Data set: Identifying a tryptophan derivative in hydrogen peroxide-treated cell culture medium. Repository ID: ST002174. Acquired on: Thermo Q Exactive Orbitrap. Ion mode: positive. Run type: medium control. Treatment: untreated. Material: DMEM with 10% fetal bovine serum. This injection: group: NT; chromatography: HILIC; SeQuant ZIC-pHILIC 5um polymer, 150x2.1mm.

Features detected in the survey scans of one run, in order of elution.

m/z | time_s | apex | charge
202.9175 | 1526 | 6.4e4 | -
218.8949 | 1526 | 6.3e4 | -
166.0641 | 1526 | 5.3e4 | -
306.8571 | 1526 | 4.6e4 | -
266.8648 | 1527 | 1.3e5 | -
178.9025 | 1527 | 5.4e4 | -
328.8650 | 1527 | 4.1e4 | -
322.8311 | 1528 | 3.7e4 | -
200.8933 | 1530 | 2.3e5 | -
282.8385 | 1530 | 1.5e5 | -
344.8389 | 1530 | 5.0e4 | -
212.0378 | 1530 | 4.1e4 | -
338.8050 | 1531 | 3.6e4 | -
444.7949 | 1531 | 2.9e4 | -
122.9456 | 1536 | 4.4e4 | -
80.9543 | 1538 | 9.2e4 | -
160.9376 | 1538 | 5.5e4 | -
212.1497 | 1538 | 4.2e4 | -
94.9466 | 1539 | 2.2e5 | -
137.9801 | 1539 | 1.2e5 | 1
218.8651 | 1539 | 9.8e4 | -
560.7253 | 1539 | 3.7e4 | -
174.8862 | 1539 | 3.7e4 | -
260.8567 | 1540 | 2.2e5 | -
362.8107 | 1540 | 4.9e4 | -
94.9129 | 1542 | 2.5e5 | -
176.8316 | 1542 | 2.2e5 | -
236.8628 | 1542 | 6.2e4 | -
178.8288 | 1542 | 5.0e4 | -
96.9105 | 1542 | 3.9e4 | -
232.0396 | 1542 | 3.0e4 | -
315.0828 | 1542 | 2.8e4 | -
360.8125 | 1543 | 1.9e5 | -
79.9902 | 1543 | 1.6e5 | -
250.8424 | 1543 | 1.5e5 | -
638.6996 | 1543 | 1.5e5 | 1
238.8748 | 1543 | 1.1e5 | -
140.9173 | 1543 | 8.0e4 | -
416.7403 | 1543 | 6.4e4 | -
522.7695 | 1543 | 6.1e4 | -
